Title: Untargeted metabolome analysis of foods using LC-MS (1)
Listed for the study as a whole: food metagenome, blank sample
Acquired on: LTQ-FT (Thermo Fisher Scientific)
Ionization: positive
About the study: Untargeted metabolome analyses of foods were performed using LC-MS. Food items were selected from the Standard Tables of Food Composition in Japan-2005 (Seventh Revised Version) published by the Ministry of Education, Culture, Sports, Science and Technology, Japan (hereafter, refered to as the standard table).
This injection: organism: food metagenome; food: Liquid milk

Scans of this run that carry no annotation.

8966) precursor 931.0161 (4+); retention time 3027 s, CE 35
strong (>30%): 1995.485 1990.355 1992.402 901.682 1998.486 1094.309 1913.421 1164.221 1977.941
medium (5-30%): 1974.165 1963.026 1946.760 993.844 1999.715 1979.725 1973.171 1989.454 1961.544 1490.404 1945.153 1851.656 1285.665

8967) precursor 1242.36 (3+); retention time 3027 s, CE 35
strong (>30%): 1202.549 1641.787 1131.354 1286.042 1164.857 1286.776 1132.211 1314.528 1491.408 1151.730 1461.840 1412.614 1413.320 1490.658 1152.772
medium (5-30%): 1066.823 1184.922 1315.363 1094.872 1460.875 1519.630 1970.059

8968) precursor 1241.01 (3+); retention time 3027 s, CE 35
strong (>30%): 1992.388 1998.755 1975.151
medium (5-30%): 1977.169 1640.978 1840.602 1989.929 1131.084 1412.135 1990.539 1201.966 1965.802 1461.026 1970.600 1964.616 1968.816 1926.569 1314.173 1909.475 1164.174 1285.713 1490.435

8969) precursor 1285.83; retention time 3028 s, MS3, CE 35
strong (>30%): 1226.471 1079.469 1220.866 638.304 947.041
medium (5-30%): 1130.898 1208.712 916.302 1075.684 994.170 642.431 1074.927 888.400 1171.878 492.068 1045.959 856.607 613.991 1268.552 952.914 509.540 578.098

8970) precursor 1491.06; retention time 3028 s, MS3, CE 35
strong (>30%): 1476.352 1406.067 1477.025 1405.314 1396.985 657.510 1275.875 927.655
medium (5-30%): 952.858 691.623 915.592 855.454 1412.651 1184.915 1379.458 993.145 1139.606 983.641 1026.939 1467.955 979.310 1336.538

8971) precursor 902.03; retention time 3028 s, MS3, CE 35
strong (>30%): 873.538 876.655 882.757 857.958 808.020 673.063
medium (5-30%): 726.032 801.115 819.860 811.877 845.377 560.778 518.418 530.571 801.748 859.637 827.366 735.891 830.953 762.894 851.947 864.728

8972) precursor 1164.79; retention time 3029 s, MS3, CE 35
strong (>30%): 1046.249 1131.518 1098.702 1126.879 1037.691 921.823 1058.405 1052.493
medium (5-30%): 1066.710 1093.660 949.595 1115.580 1078.114 899.912 800.963 1034.742 779.305 739.872 1030.258 1089.928 621.305 1108.024

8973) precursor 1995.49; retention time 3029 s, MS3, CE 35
strong (>30%): 1976.526 1947.546 1987.146 1968.746
medium (5-30%): 1933.206 1862.852 1987.990 1904.443 1948.720 1937.168 1992.462 1934.156 1870.066 1974.281 1942.965 1970.328 1975.543 1755.117 1960.592 1923.434
weak (<5%): 1977.613 1765.968

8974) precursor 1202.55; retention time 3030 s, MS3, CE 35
strong (>30%): 1136.155 708.168 1169.366 1159.759 781.656 1131.473 672.548 1186.321 1094.355 1099.348
medium (5-30%): 1110.663 607.218 599.422 761.599 982.521 757.757 1121.901 1061.535 680.632 970.918 597.701 852.803

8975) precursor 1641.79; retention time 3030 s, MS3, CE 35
strong (>30%): 1627.515
medium (5-30%): 1619.699 1567.343 1568.651 1426.236 927.642 1568.050 1453.436 1628.331
weak (<5%): 1297.979 1527.709 1610.932 1433.785 1459.709 984.545 1469.477 1250.214 1593.247 1540.584 1559.457 712.446 1334.636

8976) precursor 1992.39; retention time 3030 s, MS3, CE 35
strong (>30%): 1961.290 1950.431 1970.323 1931.735 1987.634 1982.213 1980.399 1977.780 1962.907 1962.198 1843.127
medium (5-30%): 1969.282 1959.566 1952.449 1955.340 1990.190 1941.669 1932.612 1981.398 1979.307 1894.825 1976.489

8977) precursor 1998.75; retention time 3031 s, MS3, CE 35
strong (>30%): 1971.265 1990.176 1954.229 1919.924 1994.402 1992.347 1982.112 1965.204 1973.194 1829.958 1870.680 1988.748
medium (5-30%): 1976.053 1995.393 1942.142 1911.583 1996.701 1883.326 1959.185 1927.014 1935.279 1890.810

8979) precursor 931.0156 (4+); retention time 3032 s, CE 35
strong (>30%): 902.103 1164.709
medium (5-30%): 1094.785 876.740 994.179 1229.683 1131.161 1202.188 1949.099 1314.307 859.558 1286.013 1995.225 1871.646 1951.526 1846.695 1958.048
weak (<5%): 903.596 857.559 877.384 1286.744 1966.771

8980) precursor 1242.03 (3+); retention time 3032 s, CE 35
strong (>30%): 1131.297 1999.668 1641.311 1202.465 1164.698 1412.873 1286.284 1490.607 1314.858 1285.647 1151.842 1642.038 1460.992
medium (5-30%): 1491.285 1094.761 1983.611 1314.092 1412.136 1152.686 1132.145 898.732 1519.033

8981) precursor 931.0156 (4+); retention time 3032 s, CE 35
strong (>30%): 1995.741 1962.380 1973.065 1992.593 1974.055
medium (5-30%): 1989.337 1991.722 1924.649 1980.140 1977.514 1952.010 1988.593 1963.988 1983.018 1998.724 1950.751 1982.349 1987.991 1969.710 1838.715 1954.815 1832.829

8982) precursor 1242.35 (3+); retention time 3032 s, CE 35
strong (>30%): 1641.696 1412.951 1131.433 1164.861 1286.022 1314.914 1490.781 1202.820 1151.751 1132.387 1491.525 1286.796 1642.507
medium (5-30%): 1152.845 1460.927 1972.755 921.536 1202.148 1461.950 1094.734 1185.047 898.693

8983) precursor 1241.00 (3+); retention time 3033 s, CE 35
strong (>30%): 1969.038 1899.223 1997.262 1988.692 1892.547 1993.722 1929.469 1961.676 1924.269 1990.660 1978.977
medium (5-30%): 1948.445 1980.626 1933.069 1920.105 1982.647 1936.721 1972.070 1947.538 1537.853 1865.002 1896.349

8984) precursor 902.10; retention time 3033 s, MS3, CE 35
strong (>30%): 873.696 876.559 857.566 672.697 801.061 819.956 517.916
medium (5-30%): 787.015 754.587 855.027 858.180 845.483 864.487 824.448 850.161 730.245 737.644 882.657 310.228 883.420 616.540 888.477

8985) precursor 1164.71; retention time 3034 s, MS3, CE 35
strong (>30%): 1131.728 1091.951 1070.826 1023.649
medium (5-30%): 1073.689 1078.215 1150.307 1029.903 1079.363 1098.551 1097.810 1099.947 1127.078 1024.740 871.278 726.615 863.825 921.501 438.806 839.761 946.679 1151.948

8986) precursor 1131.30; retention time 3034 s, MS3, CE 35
strong (>30%): 1046.158 799.671 888.487 1002.497 976.525 1099.642 580.927 1081.653 987.619 863.433 1117.229 872.461 1058.485 912.422 1067.195 1109.375 985.297
medium (5-30%): 920.937 1113.753 993.583 757.408 1065.692

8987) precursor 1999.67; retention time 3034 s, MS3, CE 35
strong (>30%): 1981.123 1986.264 1915.421 1958.374 1902.419
medium (5-30%): 1905.047 1950.269 1960.861 1992.820 1988.991 1972.516 1974.576 1976.892 1991.510 1976.232 1985.112 1952.089 1983.842 1977.976 1971.196 1989.623 1968.865

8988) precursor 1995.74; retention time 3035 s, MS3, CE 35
strong (>30%): 1971.949 1993.629 1985.326 1962.335 1956.440 1931.334 1874.056 1879.667 1972.620 1970.298 1900.052
medium (5-30%): 1978.279 1979.334 1918.759 1957.665 1967.733 1982.797 1975.816 1974.394 1964.408 1772.969 1965.357

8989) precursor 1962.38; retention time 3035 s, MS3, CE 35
strong (>30%): 1876.887 1881.438
medium (5-30%): 1905.777 1944.781 1946.294 1954.590 1898.920 1947.297 1927.636 1833.975 1932.206 1921.163
weak (<5%): 1885.794 1955.987 1823.450 1926.806 1901.027 1904.646 1757.491 1871.601 1901.772 1935.146

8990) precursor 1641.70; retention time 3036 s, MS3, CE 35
strong (>30%): 1627.393
medium (5-30%): 1576.708 993.705 948.979 1121.952 1628.037 638.744 1020.455 1413.245
weak (<5%): 992.658 1623.919 799.308 735.342 1168.312 1277.377 1093.545 1107.595

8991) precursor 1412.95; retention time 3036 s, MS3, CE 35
strong (>30%): 1355.665 1327.986 1098.646 1386.350 537.566
medium (5-30%): 1092.275

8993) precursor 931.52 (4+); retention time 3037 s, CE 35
strong (>30%): 901.822 1164.449 1945.261
medium (5-30%): 1094.441 1994.158 1285.865 1131.225 1314.456 876.670 1965.927 1918.519 1002.742 994.053 902.658 1971.012 859.419 873.505 1229.029 1994.886 1951.972 882.530 1932.868

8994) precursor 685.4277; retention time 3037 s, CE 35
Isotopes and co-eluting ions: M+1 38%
strong (>30%): 568.441 441.301 455.248
medium (5-30%): 667.388 540.385 342.071 324.213 427.515 211.035 588.468 245.078
weak (<5%): 217.092 296.313 421.492 651.069 231.083 550.128

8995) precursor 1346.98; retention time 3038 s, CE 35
strong (>30%): 886.797 858.602 1092.494 1290.147
medium (5-30%): 635.103

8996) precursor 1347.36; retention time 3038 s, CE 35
strong (>30%): 1318.969 1216.099 1078.467
medium (5-30%): 1219.723 1314.057 1000.416

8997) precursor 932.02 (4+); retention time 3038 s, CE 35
strong (>30%): 902.094 1164.741 1985.815 1966.381
medium (5-30%): 1094.718 1992.744 1982.025 1939.237 1285.967 1958.981 1983.776 1930.740 1314.804 1948.476 1973.524 1095.750 859.512 1066.970 1940.191 1202.231 994.289 882.983

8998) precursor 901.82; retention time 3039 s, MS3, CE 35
strong (>30%): 873.416 857.459 864.761 722.975
medium (5-30%): 711.588 615.909 801.021 836.974 580.349 781.470 626.653 668.677 324.408 883.776 654.318 866.648 779.196 836.052

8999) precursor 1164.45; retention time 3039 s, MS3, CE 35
strong (>30%): 1126.822 503.113 556.192
medium (5-30%): 1098.996 422.219 1042.164 1039.850 1034.598 814.567

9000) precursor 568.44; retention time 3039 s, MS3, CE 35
strong (>30%): 540.426 455.318
medium (5-30%): 324.292 550.486 211.168 427.447 245.052 481.623 342.030 480.949 358.074 183.360 549.872 453.121
weak (<5%): 426.808 339.921 398.422 290.957 524.334 507.497

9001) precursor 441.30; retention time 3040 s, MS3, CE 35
strong (>30%): 324.206 211.044 183.093
medium (5-30%): 231.142 395.380 423.370

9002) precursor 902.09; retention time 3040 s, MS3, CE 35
strong (>30%): 845.608 873.838 883.049 831.571 877.012 801.620
medium (5-30%): 868.821 425.991 625.522 746.259 262.168

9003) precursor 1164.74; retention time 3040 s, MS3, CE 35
strong (>30%): 861.520 1118.589 960.372 381.330 1094.880 1110.218
medium (5-30%): 1072.839 1014.169 640.598 556.500 410.542 1150.739

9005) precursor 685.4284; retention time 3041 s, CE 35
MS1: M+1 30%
strong (>30%): 568.358 441.413 455.253
medium (5-30%): 540.415 324.106
weak (<5%): 667.288 211.034 342.179 588.747 588.091

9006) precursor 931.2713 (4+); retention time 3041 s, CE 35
strong (>30%): 901.989 1996.224 1972.453 1094.513 1929.684 1164.321
medium (5-30%): 1957.609 994.289 1922.935 1988.033 1983.802 1935.724 1885.738 1834.109 1165.096 1999.495 1981.721 1901.001 1909.544 1066.866 1928.704 1943.439

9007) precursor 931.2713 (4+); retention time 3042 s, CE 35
strong (>30%): 1899.535 1960.213 1985.524 1981.941 1994.513 1996.567 1990.499
medium (5-30%): 1964.165 1980.111 1942.900 1977.019 1930.648 1979.052 1944.621 1933.551 1973.118 1912.072 1963.026 1164.280 901.701 1965.961 876.179

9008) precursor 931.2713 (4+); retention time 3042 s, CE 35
strong (>30%): 901.987 1164.572
medium (5-30%): 1930.272 1990.459 1094.391 1987.632 1202.318 859.679 1285.941 1095.050 1131.116 1997.506 876.555 1131.830 1978.035 1229.042 882.818 1956.731 1962.172 1957.660 1002.703 1970.797

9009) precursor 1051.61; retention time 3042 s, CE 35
strong (>30%): 344.992 926.076 1015.754
medium (5-30%): 629.824 810.583 932.210

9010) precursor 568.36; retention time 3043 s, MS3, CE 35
strong (>30%): 455.222 540.458
medium (5-30%): 324.191 481.091 426.348 550.233 340.286 427.170 358.405 211.157
weak (<5%): 471.331 421.256 342.253 523.284

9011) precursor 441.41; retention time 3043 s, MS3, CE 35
strong (>30%): 324.254 211.095 231.208
medium (5-30%): 395.754 395.144 183.152 423.219 342.352
weak (<5%): 310.295 279.132 227.204

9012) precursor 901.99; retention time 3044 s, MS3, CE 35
strong (>30%): 845.394 819.733 616.040
medium (5-30%): 822.129 864.590 654.211 846.183 655.490 711.199 758.853

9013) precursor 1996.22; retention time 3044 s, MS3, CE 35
strong (>30%): 1970.788 1960.694 1992.101 1980.351 1934.991 1984.604 1971.455 1929.569
medium (5-30%): 1981.308 1994.623 1956.958 1936.476 1966.910 1978.883 1977.407 1954.867 1991.094 1981.968 1910.389 1961.431 1890.268 1972.877

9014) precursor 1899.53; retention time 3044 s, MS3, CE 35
strong (>30%): 1845.547 1883.702
medium (5-30%): 1886.830 1863.757 1865.476 1812.680 1844.655 1875.442 1801.539 1829.278 1744.938 1893.459 1825.361 1797.655
weak (<5%): 1822.984 1861.016 1870.583 1889.031 1657.291 1838.088 1891.103 1848.514

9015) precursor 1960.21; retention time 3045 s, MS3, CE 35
strong (>30%): 1925.120 1937.722 1877.042 1833.656 1907.462 1935.934 1864.229 1908.841 1934.623
medium (5-30%): 1942.020 1828.698 1944.719 1946.637 1954.250 1902.565 1950.956 1949.896 1911.606 1925.951 1943.129 1854.466 1945.481

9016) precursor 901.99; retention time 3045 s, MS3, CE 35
strong (>30%): 807.911 866.595 801.422 489.942
medium (5-30%): 758.459 864.634 860.222 629.052 364.061

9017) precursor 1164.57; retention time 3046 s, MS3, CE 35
strong (>30%): 1122.759 1131.729 420.671 1030.731 1045.951 1092.915 975.893 1063.911 902.217

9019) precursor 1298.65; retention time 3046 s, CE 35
strong (>30%): 1279.856 1273.058 1210.085 1238.618 898.971 1258.179 1222.436 1242.987 1196.462 816.007 1265.965
medium (5-30%): 1280.703 1032.801 1137.165 1250.259 1108.600 863.698 1109.605 931.586 1282.833 1096.711 932.862

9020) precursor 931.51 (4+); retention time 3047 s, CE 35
strong (>30%): 1998.667 901.846 1164.494 1995.702 1094.420
medium (5-30%): 1987.443 1976.980 1997.665 1931.678 1956.963 1975.132 1131.501 857.370 1948.027 993.991 966.375 1165.142 1883.097 894.966 1095.268 1973.825 1066.889

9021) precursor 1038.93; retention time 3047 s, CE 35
strong (>30%): 692.418 994.466

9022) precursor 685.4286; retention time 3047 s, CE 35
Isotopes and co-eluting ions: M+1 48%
strong (>30%): 568.340 441.413 455.302
medium (5-30%): 667.501 324.159 540.275 211.004 342.197
weak (<5%): 245.030 427.484 423.237 588.556 426.777

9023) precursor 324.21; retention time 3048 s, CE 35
strong (>30%): 268.145
weak (<5%): 212.168

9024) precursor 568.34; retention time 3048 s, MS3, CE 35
strong (>30%): 455.253 540.433
medium (5-30%): 550.353 324.182 211.023 481.408 183.045 426.415 330.000
weak (<5%): 358.378 421.392 217.203 427.186

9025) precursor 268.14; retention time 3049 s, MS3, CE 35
strong (>30%): 212.052
medium (5-30%): 252.152
weak (<5%): 184.060

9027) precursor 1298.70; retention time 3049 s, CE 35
strong (>30%): 1222.689 1032.612 816.008 1223.590 1253.476 1203.553
medium (5-30%): 997.833 1198.338 1271.650 1245.461 1033.718 1252.699 1233.635 1128.775 1224.619 1228.966 1131.348 1156.833 1271.029 1260.453 1264.261 1214.759

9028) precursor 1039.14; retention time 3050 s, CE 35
strong (>30%): 1009.998 975.379 969.373 1021.505 874.291 1011.862
medium (5-30%): 1020.626 392.086 809.609 881.834 843.565 418.707 965.693 685.117 996.611 811.346 994.629

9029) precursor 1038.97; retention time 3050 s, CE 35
strong (>30%): 1010.807 429.351 866.127 1021.664 798.645 994.760
medium (5-30%): 1020.895 1022.285 1009.608 891.816

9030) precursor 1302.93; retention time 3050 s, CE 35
strong (>30%): 1284.789 715.272 1040.793 1147.695 1098.572
medium (5-30%): 1169.640 555.181 1222.749
